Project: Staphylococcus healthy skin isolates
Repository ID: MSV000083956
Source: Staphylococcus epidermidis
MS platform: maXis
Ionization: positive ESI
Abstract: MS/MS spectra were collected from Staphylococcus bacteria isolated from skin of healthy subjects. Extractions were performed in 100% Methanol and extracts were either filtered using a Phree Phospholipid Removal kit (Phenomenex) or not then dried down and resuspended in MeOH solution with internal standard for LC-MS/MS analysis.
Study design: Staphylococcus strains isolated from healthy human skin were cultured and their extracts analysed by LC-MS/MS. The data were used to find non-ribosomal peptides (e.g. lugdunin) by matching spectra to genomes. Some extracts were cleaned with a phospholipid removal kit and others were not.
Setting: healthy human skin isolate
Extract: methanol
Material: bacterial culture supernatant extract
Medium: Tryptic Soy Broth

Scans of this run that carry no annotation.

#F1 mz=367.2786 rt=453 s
367.2746[999];365.1169[212];80.9416[180];248.0053[159];217.1361[148];361.7049[64];266.0289[42]

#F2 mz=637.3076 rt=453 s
637.3033[999];337.0228[529];582.2520[497];581.2333[425];582.1351[298];526.1715[285];200.8613[240];365.9961[240];338.0333[235];607.1248[230];205.0421[199];300.1620[181];295.1478[172];381.2325[167]

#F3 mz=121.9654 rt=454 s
121.9687[999];113.9623[191]

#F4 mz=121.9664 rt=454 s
121.9643[999];105.0733[116];96.9020[100]

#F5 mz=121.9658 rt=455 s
121.9643[999];105.0680[227];103.9585[118]

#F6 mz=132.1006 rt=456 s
121.9661[999];132.0996[703];86.0985[228];103.9559[72]

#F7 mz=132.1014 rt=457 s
132.1046[999];121.9696[939];86.0951[223];87.0900[117];123.9656[62]

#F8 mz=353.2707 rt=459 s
353.2689[999];331.2987[101];331.2572[66];267.2476[62];145.1212[55];317.2032[54];350.1799[51];230.1255[47];281.1208[46];238.1070[43];271.2337[42];314.3010[41];135.0832[40];349.3091[40]

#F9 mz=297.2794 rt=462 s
257.2468[999];89.0622[368];257.2045[307];247.2346[222];232.0873[177];257.1794[157];139.1459[150];275.2598[126];239.2437[92];136.0152[61];295.3184[44]

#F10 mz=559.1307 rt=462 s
559.1286[999];225.0605[187];299.0744[148];428.7927[145];373.0958[143];356.0552[128];502.3133[113];228.0694[100];445.1232[100];223.0585[96];266.9989[96];372.1010[91];291.2186[76];286.9939[72]

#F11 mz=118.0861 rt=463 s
118.0847[999];118.1221[157];117.9645[132];118.3925[44]

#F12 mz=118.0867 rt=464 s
118.0887[999];88.9678[117]

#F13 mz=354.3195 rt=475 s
331.3050[999];354.3248[301];309.3211[251];135.0791[244];251.2682[233];332.3069[215];313.2906[211];313.2711[204];332.2740[175];213.1724[168];222.0294[165];163.9023[158];349.3185[143];325.1010[111]

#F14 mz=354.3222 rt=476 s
331.2982[999];354.3232[474];97.0510[277];313.2943[242];125.1296[232];118.0690[216];149.1002[197];141.0821[193];164.9309[174];95.0197[164];332.3015[164];101.0476[161];219.2005[151];123.0462[135]

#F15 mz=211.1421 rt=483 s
177.0803[999];183.1369[695];111.0425[366]

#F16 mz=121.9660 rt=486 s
121.9653[999];105.0697[182];95.0509[83];103.9527[32]

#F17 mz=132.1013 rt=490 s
121.9661[999];132.1038[819];86.0944[362];103.9506[101]

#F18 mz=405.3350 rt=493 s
405.3319[999];123.0419[206];89.0583[183];233.1258[126];403.3303[117];267.0034[112];323.9352[52]

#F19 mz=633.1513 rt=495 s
373.0718[999];374.0977[719];448.1161[719];631.4760[605];285.0203[543];224.0694[491];356.0721[491];358.0140[482];223.0531[473];298.0516[473];371.0982[429];115.0611[412];302.0987[385];359.0304[385]

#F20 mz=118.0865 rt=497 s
118.0865[999];98.9506[137]

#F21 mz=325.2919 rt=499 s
325.2926[999];285.2840[166];267.2746[146];135.0721[124];121.9735[122];89.0617[119];109.0978[117];123.1213[75];169.1920[57]

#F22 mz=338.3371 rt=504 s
338.3345[999];95.0843[141];242.8487[134];128.1093[104];184.8906[94];170.1572[89];114.0884[85];321.3112[85];241.2443[80];80.9523[77];163.1465[77];107.0878[76];149.1319[74];228.2283[74]

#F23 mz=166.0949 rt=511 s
166.0937[999];120.0843[89];146.8465[46]

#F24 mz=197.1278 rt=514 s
197.1252[999];154.0694[104];180.0616[72];80.9495[71];195.1032[65];175.9391[60];91.0529[50]

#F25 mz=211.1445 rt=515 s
211.1441[999];96.9181[71]

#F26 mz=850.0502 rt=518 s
807.9977[999];850.0512[317];808.0540[225];319.9016[178];448.8797[170];251.9579[165];454.8831[163];809.0115[160];348.9634[155];429.8824[129];541.9663[129];693.9890[129];383.9178[126];721.9127[121]

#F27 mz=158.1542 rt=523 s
158.1519[999];90.9719[210]

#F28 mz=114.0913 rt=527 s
114.0907[999];98.0604[109]

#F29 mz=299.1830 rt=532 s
299.1827[999];176.9502[121];254.9270[118];96.9156[116];154.0862[116];257.2407[95];196.1221[79]

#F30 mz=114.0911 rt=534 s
114.0910[999];114.0538[220]

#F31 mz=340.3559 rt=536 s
340.3514[999];338.3431[158];117.0907[85];338.1923[55];303.1277[53];320.0455[41];322.7679[37];338.3000[36];85.0960[35];304.3054[35];338.2602[32];332.2787[18];252.1058[17]

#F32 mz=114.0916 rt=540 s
114.0924[999];78.9993[30]

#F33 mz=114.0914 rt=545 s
114.0920[999];114.0643[166];113.0531[119]

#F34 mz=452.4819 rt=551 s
452.4884[999];413.2239[69];256.2662[59];336.0911[46];450.3789[33];153.9068[29];226.1329[29];335.1763[23];416.8047[18]

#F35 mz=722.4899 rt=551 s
663.4548[999];607.3884[398];551.3213[385];495.2627[378];439.2080[302];664.4535[262];551.5060[230];552.4738[218];608.4077[211];552.3289[152];663.4017[139];327.0748[134];440.2085[126];685.4557[109]

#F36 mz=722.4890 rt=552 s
663.4501[999];664.4601[950];551.3289[350];551.3513[340];327.0729[247];440.2133[235];685.4315[231];607.3913[229];439.2028[225];495.2542[215];552.5023[213];496.2542[170];495.1743[166];495.2233[152]

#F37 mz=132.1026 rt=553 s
132.0994[999];121.9665[616];86.0797[165];90.9017[150];86.0974[48]

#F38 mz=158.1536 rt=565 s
158.1541[999];102.0951[166]

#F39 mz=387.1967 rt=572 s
387.1918[999];385.1295[308];245.2088[284];223.0525[271];190.8946[251];349.0298[243];237.1205[238];191.9072[218];222.0920[218];190.9870[210];283.1394[164];341.0503[164];341.1977[164];299.1148[160]

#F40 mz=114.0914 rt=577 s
114.0913[999];86.0629[80]

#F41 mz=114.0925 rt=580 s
114.0911[999];86.0615[114]

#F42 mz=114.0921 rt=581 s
114.0940[999]

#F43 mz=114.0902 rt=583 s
114.0926[999];112.7659[107]

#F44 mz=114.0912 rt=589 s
114.0872[999];114.1231[178];114.0307[161]

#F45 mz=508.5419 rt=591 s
508.5402[999];353.1031[64];364.1616[56];197.1328[48];234.0328[47];256.2379[46];127.1467[45];299.3155[45];256.2540[42];237.1459[40];254.2467[38];257.2775[38];323.1417[38];506.5267[35]

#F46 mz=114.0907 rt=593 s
114.0918[999];114.0508[224];114.0133[183]

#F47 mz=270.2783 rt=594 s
270.2765[999];232.9929[57]

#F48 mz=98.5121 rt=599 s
97.0086[999];96.0035[912];88.9527[862];78.9988[837];88.0153[599]
